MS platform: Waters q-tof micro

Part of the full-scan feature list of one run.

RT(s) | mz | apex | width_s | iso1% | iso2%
125 | 239.152 | 6.5e2 | 3 | - | -
126 | 195.123 | 6.0e2 | 1 | - | -
126 | 682.007 | 5.5e2 | 2 | - | -
127 | 326.384 | 8.9e2 | 2 | - | -
127 | 130.158 | 6.3e2 | 2 | - | -
127 | 133.086 | 5.3e2 | 7 | - | -
127 | 293.282 | 7.0e2 | 3 | - | -
127 | 114.092 | 5.2e2 | 2 | - | -
128 | 186.223 | 1.1e3 | 3 | - | -
128 | 279.096 | 5.3e2 | 5 | - | -
128 | 377.331 | 4.5e2 | 1 | - | -
129 | 301.143 | 8.7e2 | 4 | - | -
129 | 192.888 | 4.5e2 | 3 | - | -
129 | 103.956 | 8.9e2 | 11 | - | -
130 | 186.220 | 8.6e2 | 2 | 20 | -
130 | 195.124 | 7.8e2 | 3 | - | -
130 | 457.268 | 5.4e2 | 2 | - | -
130 | 265.182 | 9.2e2 | 2 | - | -
130 | 615.455 | 7.8e2 | 2 | - | -
130 | 105.954 | 4.6e2 | 4 | - | -
130 | 128.144 | 4.8e2 | 2 | - | -
131 | 452.314 | 8.8e2 | 2 | - | -
131 | 256.227 | 6.9e2 | 2 | - | -
131 | 278.207 | 4.5e2 | 2 | - | -
131 | 301.137 | 6.5e2 | 3 | - | -
131 | 139.125 | 4.8e2 | 2 | - | -
131 | 637.464 | 6.1e2 | 4 | - | -
131 | 249.205 | 4.7e2 | 3 | - | -
132 | 239.160 | 4.9e2 | 3 | - | -
132 | 336.324 | 1.0e3 | 3 | - | -
132 | 239.150 | 7.1e2 | 3 | - | -
132 | 463.393 | 4.7e2 | 2 | - | -
132 | 319.299 | 1.0e3 | 3 | - | -
133 | 319.293 | 7.5e2 | 2 | - | -
133 | 410.470 | 1.3e3 | 2 | - | -
133 | 393.292 | 6.0e2 | 3 | - | -
133 | 167.032 | 1.2e3 | 2 | - | -
133 | 593.435 | 5.5e2 | 2 | - | -
133 | 279.160 | 8.9e2 | 3 | - | -
133 | 310.317 | 4.7e2 | 2 | - | -
134 | 694.402 | 5.2e2 | 2 | - | -
134 | 139.123 | 5.2e2 | 9 | - | -
134 | 726.253 | 4.8e2 | 1 | - | -
134 | 788.544 | 4.7e2 | 2 | - | -
134 | 638.338 | 1.0e3 | 3 | - | -
134 | 665.347 | 7.4e2 | 2 | - | -
134 | 321.314 | 7.0e2 | 2 | - | -
134 | 419.375 | 7.1e2 | 1 | - | -
134 | 240.232 | 5.2e2 | 3 | - | -
135 | 150.027 | 5.8e2 | 3 | - | -
135 | 381.296 | 8.7e2 | 3 | - | -
135 | 571.427 | 7.4e2 | 2 | - | -
135 | 644.294 | 7.1e2 | 2 | - | -
135 | 239.147 | 6.8e2 | 2 | - | -
135 | 167.155 | 1.1e3 | 4 | - | -
135 | 326.377 | 7.5e2 | 5 | - | -
136 | 301.145 | 9.1e2 | 3 | - | -
137 | 147.065 | 5.3e2 | 3 | - | -
137 | 111.045 | 9.7e2 | 2 | - | -
137 | 416.377 | 4.8e2 | 3 | - | -
137 | 1006.651 | 7.1e2 | 3 | - | -
137 | 416.370 | 6.2e2 | 3 | - | -
138 | 186.222 | 1.1e3 | 14 | - | -
138 | 339.346 | 1.0e3 | 2 | - | -
138 | 259.190 | 6.7e2 | 2 | - | -
138 | 1006.672 | 8.8e2 | 3 | 92 | -
138 | 1011.608 | 6.5e2 | 2 | 50 | -
138 | 195.122 | 8.4e2 | 5 | - | -
138 | 336.326 | 5.5e2 | 2 | - | -
138 | 84.960 | 4.8e2 | 5 | - | -
138 | 279.093 | 4.8e2 | 2 | - | -
139 | 1029.598 | 7.5e2 | 2 | - | -
139 | 146.985 | 5.2e2 | 3 | - | -
139 | 144.989 | 1.0e3 | 2 | - | -
139 | 102.136 | 5.5e2 | 2 | - | -
140 | 130.160 | 5.7e2 | 2 | - | -
140 | 186.219 | 4.9e2 | 2 | - | -
140 | 350.256 | 4.7e2 | 2 | - | -
142 | 128.144 | 4.9e2 | 1 | - | -
142 | 195.123 | 6.0e2 | 7 | - | -
143 | 339.341 | 7.7e2 | 3 | - | -
143 | 105.954 | 5.2e2 | 1 | - | -
143 | 953.557 | 6.2e2 | 2 | - | -
144 | 326.378 | 8.2e2 | 6 | - | -
144 | 133.086 | 5.9e2 | 2 | - | -
144 | 146.980 | 5.8e2 | 2 | - | -
144 | 219.177 | 4.9e2 | 2 | - | -
145 | 100.111 | 5.0e2 | 3 | - | -
145 | 393.299 | 6.9e2 | 4 | - | -
146 | 283.179 | 4.6e2 | 2 | - | -
147 | 473.321 | 1.0e3 | 2 | - | -
147 | 135.082 | 5.6e2 | 3 | - | -
147 | 962.665 | 8.2e2 | 2 | - | -
148 | 958.612 | 5.3e2 | 1 | - | -
148 | 139.124 | 6.2e2 | 1 | - | -
149 | 518.359 | 5.0e2 | 1 | - | -
149 | 393.308 | 5.4e2 | 2 | - | -
149 | 279.091 | 5.0e2 | 2 | - | -
149 | 186.222 | 1.1e3 | 5 | - | -
149 | 239.149 | 8.1e2 | 7 | - | -
150 | 150.029 | 4.6e2 | 4 | - | -
150 | 517.356 | 1.1e3 | 2 | - | -
150 | 975.676 | 6.9e2 | 2 | - | -
150 | 503.341 | 8.1e2 | 1 | - | -
150 | 940.611 | 4.7e2 | 2 | - | -
150 | 975.657 | 6.8e2 | 2 | - | -
150 | 772.601 | 4.9e2 | 1 | - | -
150 | 512.417 | 5.2e2 | 2 | - | -
151 | 424.486 | 1.0e3 | 2 | - | -
151 | 403.238 | 8.7e2 | 1 | - | -
151 | 962.679 | 7.0e2 | 2 | - | -
151 | 425.492 | 5.1e2 | 2 | - | -
151 | 329.242 | 1.1e3 | 1 | - | -
151 | 279.093 | 5.2e2 | 2 | - | -
152 | 236.170 | 5.1e2 | 2 | - | -
152 | 239.150 | 6.4e2 | 6 | - | -
152 | 240.230 | 4.5e2 | 1 | - | -
152 | 424.487 | 4.7e2 | 1 | - | -
152 | 339.347 | 1.1e3 | 4 | - | -
152 | 393.299 | 7.5e2 | 3 | - | -
153 | 139.122 | 5.4e2 | 6 | - | -
153 | 556.444 | 5.3e2 | 1 | - | -
153 | 327.202 | 5.7e2 | 2 | - | -
153 | 100.113 | 5.2e2 | 4 | - | -
153 | 195.124 | 7.9e2 | 5 | - | -
153 | 457.268 | 5.2e2 | 2 | - | -
154 | 321.313 | 5.1e2 | 2 | - | -
154 | 339.356 | 5.5e2 | 2 | - | -
155 | 339.342 | 6.2e2 | 3 | - | -
156 | 684.567 | 4.9e2 | 2 | - | -
156 | 150.026 | 5.2e2 | 3 | - | -
157 | 279.096 | 8.9e2 | 5 | - | -
157 | 146.979 | 5.1e2 | 3 | - | -
157 | 130.166 | 5.7e2 | 2 | - | -
157 | 133.086 | 5.4e2 | 6 | - | -
158 | 801.549 | 8.5e2 | 4 | 72 | 36
158 | 326.379 | 8.0e2 | 1 | 20 | -
158 | 393.305 | 6.5e2 | 1 | - | -
158 | 186.223 | 9.3e2 | 5 | - | -
158 | 219.174 | 5.4e2 | 4 | - | -
158 | 377.328 | 4.8e2 | 1 | - | -
158 | 139.123 | 4.8e2 | 2 | - | -
158 | 829.574 | 5.7e2 | 1 | - | -
158 | 239.147 | 5.0e2 | 2 | - | -
159 | 326.374 | 7.1e2 | 2 | - | -
160 | 146.982 | 4.6e2 | 2 | - | -
160 | 457.273 | 6.5e2 | 3 | - | -
160 | 326.382 | 1.0e3 | 3 | - | -
160 | 457.267 | 7.4e2 | 2 | - | -
161 | 105.954 | 4.8e2 | 1 | - | -
161 | 145.017 | 5.8e2 | 2 | - | -
161 | 125.987 | 5.7e2 | 6 | - | -
161 | 283.180 | 5.5e2 | 4 | - | -
162 | 239.149 | 6.4e2 | 3 | - | -
162 | 146.980 | 5.0e2 | 3 | - | -
162 | 163.147 | 4.6e2 | 3 | - | -
162 | 596.506 | 5.6e2 | 3 | 49 | -
162 | 226.217 | 9.3e2 | 1 | - | -
162 | 313.329 | 5.3e2 | 1 | - | -
163 | 184.170 | 8.3e2 | 3 | - | -
163 | 393.298 | 6.2e2 | 2 | - | -
163 | 383.403 | 1.1e3 | 2 | - | -
163 | 212.202 | 9.4e2 | 3 | - | -
163 | 156.139 | 6.0e2 | 3 | - | -
163 | 123.118 | 5.4e2 | 2 | - | -
163 | 142.121 | 5.0e2 | 3 | - | -
163 | 97.101 | 4.7e2 | 5 | - | -
163 | 419.315 | 4.5e2 | 3 | - | -
163 | 254.247 | 1.0e3 | 2 | - | -
163 | 170.154 | 8.3e2 | 2 | - | -
163 | 198.185 | 7.3e2 | 2 | - | -
163 | 149.133 | 6.7e2 | 2 | - | -
163 | 697.671 | 5.6e2 | 1 | - | -
163 | 135.117 | 5.5e2 | 2 | - | -
163 | 268.262 | 1.1e3 | 1 | - | -
163 | 100.112 | 5.4e2 | 1 | - | -
163 | 137.133 | 5.3e2 | 1 | - | -
163 | 697.655 | 9.9e2 | 2 | 41 | -
164 | 677.703 | 6.9e2 | 2 | - | -
164 | 526.430 | 6.5e2 | 2 | - | -
164 | 144.985 | 6.4e2 | 2 | - | -
164 | 697.646 | 5.2e2 | 1 | - | -
164 | 268.264 | 9.5e2 | 1 | - | -
164 | 552.484 | 8.5e2 | 2 | - | -
164 | 226.220 | 5.4e2 | 2 | - | -
164 | 133.070 | 5.0e2 | 6 | - | -
164 | 441.297 | 9.4e2 | 4 | - | -
165 | 102.136 | 6.2e2 | 2 | - | -
165 | 409.388 | 4.8e2 | 1 | - | -
165 | 376.322 | 5.4e2 | 1 | - | -
165 | 128.143 | 4.9e2 | 5 | - | -
166 | 303.303 | 1.3e3 | 1 | - | -
166 | 103.956 | 9.0e2 | 4 | - | -
166 | 114.092 | 5.9e2 | 11 | - | -
166 | 239.150 | 5.4e2 | 4 | - | -
166 | 130.160 | 8.1e2 | 3 | - | -
166 | 114.097 | 5.6e2 | 3 | - | -
167 | 457.269 | 7.5e2 | 6 | - | -
167 | 350.253 | 6.3e2 | 2 | - | -
167 | 219.180 | 5.6e2 | 3 | - | -
168 | 526.425 | 4.5e2 | 3 | - | -
168 | 195.123 | 8.8e2 | 5 | - | -
168 | 386.397 | 6.1e2 | 2 | - | -
168 | 441.292 | 4.7e2 | 3 | - | -
168 | 491.431 | 4.5e2 | 2 | - | -
169 | 508.460 | 9.2e2 | 2 | - | -
169 | 100.111 | 5.2e2 | 6 | - | -
169 | 393.299 | 6.7e2 | 2 | - | -
170 | 457.275 | 8.5e2 | 2 | - | -
170 | 327.214 | 5.3e2 | 2 | - | -
170 | 438.521 | 4.7e2 | 1 | - | -
170 | 128.144 | 7.8e2 | 1 | - | -
170 | 419.324 | 4.7e2 | 1 | - | -
170 | 441.303 | 5.5e2 | 5 | - | -
170 | 279.097 | 5.4e2 | 2 | - | -
170 | 379.333 | 6.9e2 | 2 | - | -
170 | 151.098 | 5.4e2 | 4 | - | -
170 | 392.303 | 4.6e2 | 2 | - | -
171 | 360.326 | 4.6e2 | 2 | - | -
171 | 457.268 | 6.0e2 | 2 | - | -
171 | 393.295 | 5.2e2 | 4 | - | -
172 | 447.400 | 9.3e2 | 2 | - | -
173 | 326.381 | 9.1e2 | 2 | - | -
173 | 139.121 | 5.6e2 | 2 | - | -
173 | 135.084 | 4.8e2 | 5 | - | -
174 | 125.985 | 6.4e2 | 2 | - | -
174 | 279.092 | 5.4e2 | 7 | - | -
174 | 327.255 | 6.5e2 | 3 | - | -
174 | 321.311 | 4.5e2 | 2 | - | -
175 | 457.266 | 4.8e2 | 5 | - | -
175 | 509.324 | 1.1e3 | 2 | - | -
175 | 350.258 | 5.0e2 | 4 | - | -
175 | 130.162 | 5.0e2 | 2 | - | -
175 | 1011.591 | 8.5e2 | 2 | 82 | -
175 | 279.098 | 6.6e2 | 5 | - | -
175 | 157.050 | 4.9e2 | 1 | - | -
175 | 512.416 | 4.8e2 | 5 | - | -
175 | 340.347 | 4.6e2 | 2 | - | -
176 | 179.035 | 4.8e2 | 6 | - | -
176 | 339.345 | 1.0e3 | 1 | - | -
176 | 403.377 | 7.9e2 | 2 | - | -
176 | 393.303 | 5.2e2 | 1 | - | -
176 | 219.178 | 4.6e2 | 9 | - | -
176 | 100.112 | 6.3e2 | 2 | - | -
177 | 239.148 | 5.6e2 | 6 | - | -
178 | 283.173 | 4.9e2 | 7 | - | -
178 | 326.376 | 7.4e2 | 4 | - | -
178 | 151.096 | 4.5e2 | 1 | - | -
179 | 339.346 | 1.1e3 | 2 | - | -
180 | 144.987 | 4.6e2 | 2 | - | -
180 | 130.159 | 6.0e2 | 5 | - | -
180 | 562.413 | 5.8e2 | 2 | - | -
180 | 393.301 | 5.7e2 | 3 | - | -
180 | 146.978 | 5.6e2 | 2 | - | -
180 | 301.140 | 1.0e3 | 28 | - | -
181 | 475.298 | 1.1e3 | 2 | - | -
181 | 562.403 | 7.2e2 | 2 | - | -
181 | 517.341 | 6.8e2 | 1 | - | -
181 | 476.298 | 5.8e2 | 2 | - | -
181 | 139.124 | 9.4e2 | 2 | - | -
181 | 350.252 | 4.6e2 | 3 | - | -
182 | 326.378 | 8.5e2 | 1 | - | -
182 | 114.092 | 5.5e2 | 2 | - | -
182 | 332.341 | 7.4e2 | 2 | - | -
182 | 195.122 | 6.9e2 | 4 | - | -
183 | 239.148 | 6.9e2 | 3 | - | -
183 | 321.323 | 6.1e2 | 1 | - | -
183 | 570.453 | 4.6e2 | 3 | - | -
183 | 133.085 | 6.1e2 | 11 | - | -
183 | 512.413 | 4.7e2 | 4 | - | -
184 | 326.374 | 6.7e2 | 3 | - | -
184 | 146.981 | 6.0e2 | 13 | - | -
184 | 84.960 | 5.5e2 | 4 | - | -
185 | 103.955 | 7.9e2 | 3 | - | -
185 | 422.394 | 1.1e3 | 3 | - | -
185 | 167.154 | 8.7e2 | 15 | - | -
185 | 422.400 | 6.1e2 | 2 | - | -
185 | 400.412 | 4.9e2 | 4 | - | -
186 | 457.273 | 6.1e2 | 2 | - | -
186 | 288.930 | 4.9e2 | 2 | - | -
186 | 139.123 | 6.5e2 | 3 | - | -
186 | 114.090 | 5.5e2 | 2 | - | -
187 | 326.379 | 7.3e2 | 3 | - | -
188 | 177.109 | 4.7e2 | 2 | - | -
188 | 1160.685 | 1.2e3 | 3 | - | -
189 | 1160.714 | 4.6e2 | 1 | - | -
189 | 133.067 | 5.6e2 | 2 | - | -
189 | 150.026 | 4.6e2 | 7 | - | -
189 | 226.179 | 4.6e2 | 3 | - | -
189 | 393.297 | 5.5e2 | 2 | - | -
190 | 130.159 | 6.2e2 | 4 | - | -
190 | 239.151 | 7.2e2 | 3 | - | -
190 | 553.386 | 4.5e2 | 1 | - | -
190 | 326.374 | 8.0e2 | 2 | - | -
190 | 179.034 | 5.0e2 | 4 | - | -
190 | 350.261 | 4.5e2 | 2 | - | -
191 | 240.233 | 5.6e2 | 3 | - | -
191 | 114.093 | 5.0e2 | 3 | - | -
191 | 512.419 | 4.8e2 | 5 | - | -
191 | 239.146 | 5.6e2 | 3 | - | -
191 | 526.433 | 5.0e2 | 2 | - | -
191 | 139.123 | 4.7e2 | 5 | - | -
191 | 128.143 | 6.2e2 | 3 | - | -
192 | 339.343 | 9.6e2 | 11 | - | -
192 | 393.296 | 5.4e2 | 3 | - | -
192 | 339.358 | 6.0e2 | 1 | - | -
192 | 570.460 | 6.2e2 | 1 | - | -
192 | 179.036 | 4.6e2 | 7 | - | -
193 | 195.121 | 7.1e2 | 13 | - | -
193 | 304.303 | 4.9e2 | 3 | - | -
194 | 326.379 | 9.0e2 | 3 | - | -
194 | 125.984 | 5.5e2 | 5 | - | -
194 | 186.222 | 1.1e3 | 8 | - | -
195 | 151.095 | 5.7e2 | 1 | - | -
195 | 614.482 | 4.8e2 | 1 | - | -
196 | 339.342 | 9.3e2 | 3 | - | -
196 | 146.980 | 6.2e2 | 3 | - | -
196 | 457.267 | 4.8e2 | 2 | - | -
196 | 146.982 | 5.3e2 | 4 | - | -
196 | 150.026 | 4.5e2 | 3 | - | -
197 | 339.345 | 8.9e2 | 4 | - | -
197 | 239.151 | 6.9e2 | 2 | - | -
197 | 301.140 | 1.1e3 | 6 | - | -
197 | 114.089 | 4.6e2 | 5 | - | -
198 | 283.181 | 4.6e2 | 2 | - | -
199 | 350.255 | 4.7e2 | 2 | - | -
199 | 195.125 | 6.8e2 | 2 | - | -
200 | 485.313 | 7.0e2 | 2 | - | -
200 | 714.591 | 6.2e2 | 2 | - | -
201 | 186.222 | 1.3e3 | 2 | - | -
201 | 326.379 | 8.7e2 | 10 | - | -
201 | 485.297 | 6.6e2 | 2 | - | -
201 | 447.342 | 5.7e2 | 2 | - | -
201 | 100.117 | 4.7e2 | 2 | - | -
202 | 469.332 | 6.0e2 | 4 | - | -
202 | 239.148 | 7.8e2 | 6 | - | -
202 | 139.123 | 5.9e2 | 3 | - | -
202 | 393.294 | 5.6e2 | 2 | - | -
202 | 151.095 | 4.9e2 | 2 | - | -
202 | 167.155 | 9.2e2 | 6 | - | -
202 | 367.376 | 7.0e2 | 2 | - | -
202 | 327.198 | 4.5e2 | 2 | - | -
203 | 114.092 | 6.4e2 | 3 | - | -
203 | 407.343 | 4.6e2 | 2 | - | -
203 | 339.345 | 8.2e2 | 3 | - | -
203 | 512.417 | 5.1e2 | 2 | - | -
203 | 341.367 | 6.5e2 | 2 | - | -
204 | 393.300 | 5.7e2 | 3 | - | -
204 | 219.179 | 5.9e2 | 2 | - | -
204 | 482.410 | 5.1e2 | 2 | - | -
204 | 195.122 | 1.0e3 | 7 | - | -
205 | 437.415 | 6.6e2 | 3 | - | -
205 | 283.175 | 6.3e2 | 2 | - | -
205 | 415.432 | 4.5e2 | 2 | - | -
206 | 100.112 | 5.1e2 | 3 | - | -
206 | 556.449 | 5.1e2 | 2 | - | -
206 | 339.342 | 5.9e2 | 3 | - | -
206 | 531.413 | 5.0e2 | 2 | - | -
207 | 321.317 | 5.2e2 | 6 | - | -
207 | 350.260 | 4.8e2 | 2 | - | -
207 | 151.098 | 4.9e2 | 3 | - | -
208 | 955.563 | 5.1e2 | 3 | - | -
208 | 89.060 | 4.8e2 | 3 | - | -
208 | 279.095 | 7.2e2 | 4 | - | -
209 | 301.141 | 1.1e3 | 13 | - | -
209 | 304.297 | 6.4e2 | 2 | - | -
209 | 179.036 | 5.5e2 | 4 | - | -
210 | 339.341 | 5.6e2 | 4 | - | -
211 | 512.408 | 5.0e2 | 3 | - | -
211 | 135.086 | 4.9e2 | 2 | - | -
211 | 151.096 | 4.7e2 | 2 | - | -
211 | 516.418 | 1.0e3 | 2 | - | -
211 | 195.123 | 7.3e2 | 5 | - | -
211 | 130.160 | 9.9e2 | 1 | - | -
211 | 100.113 | 6.4e2 | 1 | - | -
211 | 658.506 | 4.6e2 | 2 | - | -
212 | 538.366 | 9.2e2 | 1 | - | -
212 | 114.092 | 6.4e2 | 3 | - | -
212 | 146.980 | 5.0e2 | 3 | - | -
212 | 521.380 | 1.3e3 | 2 | - | -
212 | 516.425 | 9.5e2 | 2 | 50 | -
212 | 355.282 | 6.4e2 | 3 | - | -
212 | 105.954 | 4.8e2 | 3 | - | -
212 | 179.035 | 4.6e2 | 2 | - | -
213 | 339.345 | 8.3e2 | 5 | - | -
213 | 186.221 | 1.3e3 | 12 | - | -
213 | 144.983 | 1.1e3 | 3 | - | -
213 | 114.094 | 4.7e2 | 1 | - | -
214 | 167.153 | 1.0e3 | 2 | - | -
214 | 570.456 | 5.7e2 | 3 | - | -
214 | 219.178 | 4.5e2 | 5 | - | -
214 | 283.174 | 4.8e2 | 8 | - | -
215 | 526.434 | 5.8e2 | 3 | - | -
215 | 239.149 | 9.5e2 | 18 | - | -
215 | 100.111 | 5.4e2 | 3 | - | -
215 | 164.013 | 4.6e2 | 4 | - | -
216 | 569.369 | 1.3e3 | 2 | - | -
216 | 114.093 | 5.3e2 | 3 | - | -
217 | 173.084 | 4.9e2 | 1 | - | -
217 | 531.407 | 1.1e3 | 3 | - | -
